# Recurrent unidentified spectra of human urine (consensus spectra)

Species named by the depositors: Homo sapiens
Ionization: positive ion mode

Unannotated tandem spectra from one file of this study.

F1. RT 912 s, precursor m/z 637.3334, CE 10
637.3331 100
496.4209 2
321.6930 2
316.6609 2
311.9637 1
277.8615 2
169.8435 2
168.0851 1
91.0314 2
50.9193 2

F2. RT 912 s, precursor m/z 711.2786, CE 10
711.2784 80
548.0621 3
508.1987 100
491.1855 3
332.1895 4
332.1663 88
287.8274 3
204.0872 41
186.0763 7
178.2257 5

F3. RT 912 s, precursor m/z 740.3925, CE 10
740.3930 26
614.9091 3
547.3334 100
177.1120 4
133.0859 5

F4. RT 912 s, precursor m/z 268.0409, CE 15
268.0409 22
251.0737 30
245.0479 12
244.8858 23
240.0456 100
226.8746 6
226.0193 16
222.0942 10
209.0626 6
205.0678 4

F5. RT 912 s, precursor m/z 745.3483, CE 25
726.5516 4
646.9941 5
569.3151 100
548.5313 4
450.0126 4
352.1018 4
342.7278 4
339.8771 4
277.1669 4
96.9615 4

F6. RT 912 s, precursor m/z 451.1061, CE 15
451.1055 39
321.1491 7
275.1260 4
271.0270 12
253.0163 100
205.0977 5

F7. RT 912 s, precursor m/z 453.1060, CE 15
453.1059 37
332.1327 5
295.0244 3
277.1074 7
273.0272 20
255.0167 100
253.0161 8

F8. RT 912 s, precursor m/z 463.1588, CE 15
463.1580 75
444.1529 4
422.0975 18
421.1380 43
403.1290 4
361.1171 5
287.1254 100
287.0892 4

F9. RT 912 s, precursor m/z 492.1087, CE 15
492.1083 100
376.0363 3
316.1534 3
316.1191 4
316.0753 16
269.0807 4
215.0698 2
195.1304 2
113.9980 2
61.0249 2

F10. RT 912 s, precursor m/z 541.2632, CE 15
541.2629 100
481.8021 2
477.5331 2
436.4998 2
350.4273 2
329.2118 2
314.2545 2
187.1325 2
184.1575 2
178.2268 3

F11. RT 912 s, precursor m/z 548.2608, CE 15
548.2604 100
507.4098 2
501.7551 1
444.7207 2
378.4174 2
233.9372 2
162.8358 2
138.1067 1
66.9149 2
66.0920 1

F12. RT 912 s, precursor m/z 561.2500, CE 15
561.2494 100
499.4129 3
431.4989 2
402.0252 2
391.1447 2
379.8200 2
374.2693 2
292.1203 2
177.9902 2
121.0192 2

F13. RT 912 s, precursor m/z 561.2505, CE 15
561.2493 100
467.1108 5
457.3723 5
413.9060 5
401.2759 5
352.4349 6
311.9163 5
240.1672 5
222.7987 5
86.9818 5

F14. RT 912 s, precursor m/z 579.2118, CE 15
579.2132 100
563.2415 6
518.2844 8
420.4483 5
374.1099 5
373.3535 5
347.3075 6
232.2576 5
178.2272 18
155.0340 6

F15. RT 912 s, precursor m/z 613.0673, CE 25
457.0175 3
455.0460 11
437.0345 56
431.7498 3
388.3056 3
357.0778 16
339.0676 100
331.3535 3
319.0485 3
111.1423 3

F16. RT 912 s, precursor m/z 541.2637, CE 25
541.2628 100
470.3899 4
365.0694 4
353.9920 5
347.2244 4
339.3344 4
315.0691 4
191.0707 7
178.2290 4
63.0957 4

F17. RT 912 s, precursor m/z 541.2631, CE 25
541.2627 100
529.8591 3
404.0056 3
245.1653 3
221.7928 3
191.0706 4
170.9257 3
91.9857 3
61.9105 3
56.9974 3

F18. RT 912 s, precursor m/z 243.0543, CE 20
243.0537 100
225.1272 16
225.0433 17
211.0730 17
207.1021 10
202.0675 11
199.0638 11
197.0484 18
189.0055 20
85.0284 17

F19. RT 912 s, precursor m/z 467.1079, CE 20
421.1002 100
403.0894 8
359.0996 33
345.0846 8
333.0844 15
317.0904 10
305.0894 37
291.1570 8
291.1205 16
263.0788 53

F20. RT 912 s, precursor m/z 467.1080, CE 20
467.1021 6
425.1352 6
421.1002 100
359.0995 24
317.0887 10
309.1012 7
305.0895 19
291.1562 7
291.1203 19
263.0785 42

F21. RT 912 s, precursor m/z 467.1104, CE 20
439.1118 13
421.1307 6
421.1009 100
359.1012 35
333.0844 11
329.0914 6
317.0902 17
305.0891 32
291.1212 9
263.0789 50

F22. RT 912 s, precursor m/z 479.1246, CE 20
479.1232 18
437.1137 25
419.1024 42
391.1073 21
363.1123 98
339.1121 55
321.1016 100
321.0646 10
303.1004 11
178.2261 14

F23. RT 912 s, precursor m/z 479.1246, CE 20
479.1233 20
437.1134 23
419.1015 59
391.1072 11
381.1230 14
363.1120 100
339.1122 44
321.1014 90
321.0657 9
303.0996 9

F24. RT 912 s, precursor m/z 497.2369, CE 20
497.2367 100
454.7977 3
396.0626 3
381.0855 3
339.0739 4
339.0373 7
321.1329 3
321.0277 4
68.9688 3
57.9245 3

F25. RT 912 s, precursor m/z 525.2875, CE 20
525.2883 100
485.8018 4
401.7163 4
377.1750 3
350.0794 4
281.8418 4
211.8121 4
191.0128 4
128.1332 4
90.9426 3

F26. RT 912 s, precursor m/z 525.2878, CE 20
525.2880 100
466.1949 3
363.0750 5
363.0269 3
344.0675 3
280.1244 2
278.2297 2
243.0341 2
74.9382 1
61.0864 1

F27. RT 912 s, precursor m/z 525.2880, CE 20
525.2883 100
363.0749 3
249.1129 1
201.1435 2
195.2228 2
181.8062 1
180.8204 2
149.9556 2
121.9670 1
93.1211 1

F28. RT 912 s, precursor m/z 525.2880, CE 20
525.2889 100
449.0938 4
395.7897 4
349.3081 4
299.9900 4
273.9434 4
235.9841 4
199.1692 4
192.7693 3
54.9241 4

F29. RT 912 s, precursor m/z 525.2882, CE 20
525.2888 100
461.4930 1
321.0643 2
200.0483 2
185.0163 1
178.2284 5

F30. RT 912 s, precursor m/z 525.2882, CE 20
525.2883 100
501.4909 3
493.4218 2
454.5143 3
276.2971 2
224.8518 1
124.0577 2
103.8852 2
65.0014 2

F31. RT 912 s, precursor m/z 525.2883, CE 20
525.2884 100
522.3873 2
507.1157 3
483.9808 3
404.1737 3
360.8997 3
255.0658 2
196.8613 2
149.9001 2
79.8695 3

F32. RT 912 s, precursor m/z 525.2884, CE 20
525.2886 100
514.7842 2
465.3954 2
358.2766 2
322.7341 2
277.2467 2
238.1563 2
188.9352 2
183.8744 2
165.9205 1

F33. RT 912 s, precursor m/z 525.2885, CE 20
525.2885 100
448.0954 2
447.7378 2
363.0748 3
337.8157 2
295.8644 2
140.8313 2
130.0767 2
90.9308 2
81.8846 2

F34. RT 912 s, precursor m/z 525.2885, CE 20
525.2886 100
312.7942 3
221.0632 4
178.2102 3
127.9848 2
98.9484 3
94.8982 2

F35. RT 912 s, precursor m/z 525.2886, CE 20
525.2896 100
489.2010 3
459.9453 3
399.1420 4
392.8434 3
344.6788 3
326.1393 3
307.6762 3
223.9874 3
95.9265 3

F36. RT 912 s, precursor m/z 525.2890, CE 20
525.2889 100
519.6830 2
419.1034 3
363.1113 2
342.3878 2
295.0890 2
191.8740 2
178.2260 5
90.9773 2
56.8924 2

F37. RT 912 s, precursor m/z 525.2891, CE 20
525.2894 100
350.0803 4
327.8423 2
309.0565 3
243.7693 3
109.0713 3
100.8876 3
71.9295 3
65.0339 3
55.0838 3

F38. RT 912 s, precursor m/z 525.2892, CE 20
525.2895 100
489.2903 2
398.9182 3
363.1114 6
312.9152 3
294.1890 3
274.9936 3
178.2264 7
107.9902 2
70.9109 3

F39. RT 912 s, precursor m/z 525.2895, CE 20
525.2885 100
399.8329 3
378.7587 3
360.2217 3
349.0923 3
345.0183 4
303.2103 3
234.9421 3
188.1817 3
178.2258 6

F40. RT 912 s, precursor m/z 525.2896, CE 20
525.2894 100
264.9331 2
193.2274 2
174.1599 2
149.9028 2
108.9048 1
80.8713 2
55.9958 1

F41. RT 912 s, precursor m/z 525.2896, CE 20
525.2891 100
522.4683 1
501.3379 1
461.0400 1
430.7068 1
381.0872 1
379.1065 1
297.7403 1
265.9084 1
58.9675 1

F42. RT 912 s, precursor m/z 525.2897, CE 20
525.2889 100
498.1926 3
475.1672 2
462.4814 2
450.3378 3
290.2558 3
178.2258 8
98.9191 2
73.9397 3
73.9011 3

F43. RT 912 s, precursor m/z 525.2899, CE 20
525.2892 100
519.3583 3
479.4122 3
250.0978 2
241.0520 1
133.0719 2
77.0087 2
60.9764 2

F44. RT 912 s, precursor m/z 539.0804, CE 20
459.1260 49
283.0942 100
199.0212 4

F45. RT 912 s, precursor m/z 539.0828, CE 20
459.1265 50
319.2862 3
312.9149 3
283.0942 100
63.9024 3

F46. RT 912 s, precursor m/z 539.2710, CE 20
539.2673 100
533.5363 4
488.6610 4
295.9175 4
210.7672 4
204.0869 5
186.0940 4
178.2276 6
173.0337 4
89.9137 4

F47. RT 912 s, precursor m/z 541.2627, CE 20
541.2630 100
496.3963 4
420.3763 4
367.6503 3
352.2210 4
241.0631 4
143.0548 4
129.9288 3
128.0438 4
62.0887 4

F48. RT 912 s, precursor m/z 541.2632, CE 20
541.2630 100
365.1926 3
360.2983 3
347.2217 4
312.1318 5
264.1138 3
263.9159 3
245.0364 4
191.0704 6
178.2261 3

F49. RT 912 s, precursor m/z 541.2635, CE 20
541.2634 100
312.8745 6
273.8436 6
272.7948 6
266.2553 6
212.8089 6
148.9296 6
106.9936 6
101.8613 6
100.1168 5

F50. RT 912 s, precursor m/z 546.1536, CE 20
546.1537 100
528.1482 7
526.5783 6
424.0339 6
331.7898 7
324.1166 9
289.7743 6
117.0118 6
97.8645 6
65.0185 6

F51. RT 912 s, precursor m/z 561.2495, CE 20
561.2484 100
431.9543 5
419.1436 5
417.3729 5
283.2032 5
267.1950 5
210.7586 4
208.9445 4
184.8242 4
169.8115 4

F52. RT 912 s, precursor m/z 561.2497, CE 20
561.2496 100
533.6702 2
442.0627 2
396.8723 2
369.4453 2
272.9939 2
257.7931 2
218.0158 2
123.9225 2
65.0505 1

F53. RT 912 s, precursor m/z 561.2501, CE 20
561.2495 100
551.2142 3
481.5477 2
394.9666 3
379.4320 3
326.0956 3
240.2750 3
212.0369 3
133.1570 3
76.0673 3

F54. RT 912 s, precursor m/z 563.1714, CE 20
563.1705 100
532.1292 12
472.1070 5
387.1378 60
327.1170 6
296.0753 4
245.8415 4
209.0751 4
207.0592 4
178.0327 49

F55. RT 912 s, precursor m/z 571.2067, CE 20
571.2047 100
427.9352 3
345.7503 4
330.9862 3
258.0292 2
178.2281 8
164.9780 4
116.1265 4
86.0963 3
56.9058 2

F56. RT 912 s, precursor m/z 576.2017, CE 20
576.1998 27
528.2331 4
411.1865 3
400.1691 100
400.1389 4
238.0481 3
188.1693 3
155.0409 3
114.0661 3
98.8622 3

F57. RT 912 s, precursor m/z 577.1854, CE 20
577.1844 100
532.1265 12
434.1371 8
401.1530 38
371.7291 5
355.0704 13
242.1352 4
214.8722 4
178.0323 38
114.0288 4

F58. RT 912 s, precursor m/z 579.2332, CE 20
421.2120 4
421.1390 6
403.2313 5
403.2007 100
403.1276 5
341.1250 3
311.0811 4

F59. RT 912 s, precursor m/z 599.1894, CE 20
423.1583 38
363.1375 3
334.1113 7
307.1114 100
220.0798 3
174.0916 5

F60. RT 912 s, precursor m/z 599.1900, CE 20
423.1587 35
363.1374 4
361.1584 3
334.1107 4
307.1112 100
220.0792 3

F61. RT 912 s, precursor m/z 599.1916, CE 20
423.4826 3
423.1582 33
334.1111 4
307.1111 100
302.1381 7
220.0794 3
174.0912 5

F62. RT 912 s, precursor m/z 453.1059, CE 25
295.0247 4
277.1778 4
277.1419 9
277.1076 6
277.0627 5
273.0272 26
255.0166 100
253.0162 16
201.0060 13
182.9953 19

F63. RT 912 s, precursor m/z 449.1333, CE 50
315.1114 23
297.1009 12
287.1161 13
269.1061 11
263.1165 17
255.0902 10
245.1059 36
243.0902 9
227.0953 100
209.0848 36

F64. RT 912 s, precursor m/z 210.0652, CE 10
210.0654 57
201.0597 4
196.0681 6
186.9832 100
181.0627 3
168.9727 13
168.9590 4
164.0819 3
158.9883 5
97.0285 4

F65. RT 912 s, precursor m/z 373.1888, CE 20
313.1802 6
312.6786 31
281.1626 21
251.1520 5
180.1015 3
126.0910 5
122.0269 6
114.0662 100

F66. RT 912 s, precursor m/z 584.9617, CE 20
514.9122 4
514.2449 6
409.1106 9
326.2437 12
214.1636 8
213.1600 79
199.1805 5
186.1682 7
185.1650 100
86.0966 56

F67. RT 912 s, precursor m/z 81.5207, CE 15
79.0545 5
79.0181 27
70.0128 9
63.9425 4
56.9650 100
53.0387 4

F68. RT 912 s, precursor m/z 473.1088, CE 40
399.2437 5
297.1045 5
273.0658 41
267.9780 5
255.0546 100
254.0354 6
237.0444 21
178.2263 13
146.0608 5
120.0049 5

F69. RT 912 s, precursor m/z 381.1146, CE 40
205.0843 100
163.0740 7

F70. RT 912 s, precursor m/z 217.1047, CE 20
217.1050 100

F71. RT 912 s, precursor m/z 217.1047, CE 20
217.1048 100

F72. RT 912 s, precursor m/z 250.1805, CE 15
250.1803 100
58.0653 2

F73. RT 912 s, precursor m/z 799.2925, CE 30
419.1233 81
411.2062 100
401.1125 73
359.1015 57
341.0915 69
331.1071 37
313.0965 66
285.1014 22
261.1010 34
243.0906 49

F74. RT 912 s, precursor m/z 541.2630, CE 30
541.2626 100
521.3586 6
516.6572 5
308.9097 5
273.8266 5
237.0133 5
222.0427 6
179.0056 5
178.2252 21
114.0664 6

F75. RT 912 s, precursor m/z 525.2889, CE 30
525.2881 100
522.8112 3
499.1540 3
467.3783 3
349.1991 3
321.1002 4
313.1802 4
269.0559 3
132.0240 3
125.8802 3

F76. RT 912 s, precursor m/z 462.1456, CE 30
462.1449 8
333.0656 10
305.0704 9
294.0514 10
286.1074 14
275.0808 100
257.0703 43
248.0456 15
229.0749 31
191.0708 11

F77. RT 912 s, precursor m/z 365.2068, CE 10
365.2071 100
347.1855 1
347.0943 1
325.0559 1
302.1748 1
301.1465 3
267.1385 1
110.9018 1
106.0394 1
96.0007 1

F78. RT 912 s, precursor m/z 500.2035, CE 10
500.2032 100
459.0803 1
324.1706 8

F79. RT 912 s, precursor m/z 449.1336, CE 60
245.1062 30
243.0905 10
227.0956 100
225.0799 9
209.0851 34
162.9915 12
144.9810 12
116.9861 9
98.9755 10
56.9649 12

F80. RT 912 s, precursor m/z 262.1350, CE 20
262.1346 100

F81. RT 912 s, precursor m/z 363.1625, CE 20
363.1623 100
305.1569 1

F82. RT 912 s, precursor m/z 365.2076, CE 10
365.2078 100
347.0952 1
302.1759 1
301.1470 3

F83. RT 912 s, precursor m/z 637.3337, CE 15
637.3332 100
461.2217 1
443.2906 5

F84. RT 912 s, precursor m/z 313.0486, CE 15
313.0490 8
290.0738 4
285.1241 3
272.0634 4
271.0267 18
253.0162 100
91.0543 3

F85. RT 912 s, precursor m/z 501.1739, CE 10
501.1735 100
325.1413 42

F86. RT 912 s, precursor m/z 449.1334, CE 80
227.0956 66
225.0799 25
213.0798 26
209.0850 41
162.9914 37
144.9810 41
116.9860 38
98.9755 38
84.9599 26
56.9649 100

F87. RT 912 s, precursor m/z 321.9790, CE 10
321.9790 100
299.0801 2
294.8945 2
281.0687 2
280.9806 2
280.0096 2
279.9803 3
277.0632 1
243.0254 2
242.0220 38

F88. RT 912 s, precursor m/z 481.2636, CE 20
481.2627 100
421.1011 1
413.0044 1
306.1703 3
305.1368 1
275.1254 1
245.1646 1

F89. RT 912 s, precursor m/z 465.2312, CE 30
465.2309 100
419.2263 1
289.1412 1
289.1059 1
289.0715 1

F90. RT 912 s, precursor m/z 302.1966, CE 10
302.1965 100
285.1805 1
279.0346 2
261.0241 1

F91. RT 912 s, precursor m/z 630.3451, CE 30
114.0664 100

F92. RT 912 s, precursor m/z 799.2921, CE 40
411.2065 8
359.1022 9
341.0916 11
331.1071 28
313.0965 52
285.1018 15
261.1014 56
243.0909 100
227.0961 8
225.0803 16

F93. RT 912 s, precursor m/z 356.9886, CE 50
288.0212 18
272.9977 51
272.0263 30
257.0027 100
254.9871 44
254.0157 33
238.9921 64
226.0384 21
224.0228 19
208.0278 59

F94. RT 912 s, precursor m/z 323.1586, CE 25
182.0804 92
164.0699 100
136.0753 6
124.0753 21

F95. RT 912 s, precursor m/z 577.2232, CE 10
577.2228 100
518.2886 1
517.2853 10

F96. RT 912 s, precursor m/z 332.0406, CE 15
257.0093 64
177.0532 100
145.0273 5

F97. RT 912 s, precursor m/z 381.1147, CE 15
381.1148 62
205.0843 100

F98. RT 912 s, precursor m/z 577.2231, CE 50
577.2231 100
313.0561 18
269.0304 33
255.0490 70
229.0353 27
211.0240 27
198.9882 17
103.0381 46
89.0589 24
87.0432 21

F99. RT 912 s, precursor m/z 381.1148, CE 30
205.0843 100

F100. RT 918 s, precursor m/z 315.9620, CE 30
288.0212 100
272.0263 67
270.0106 80
257.0025 22
256.1906 63
254.0156 77
252.0002 24
232.9279 31
214.9176 28
208.0279 59
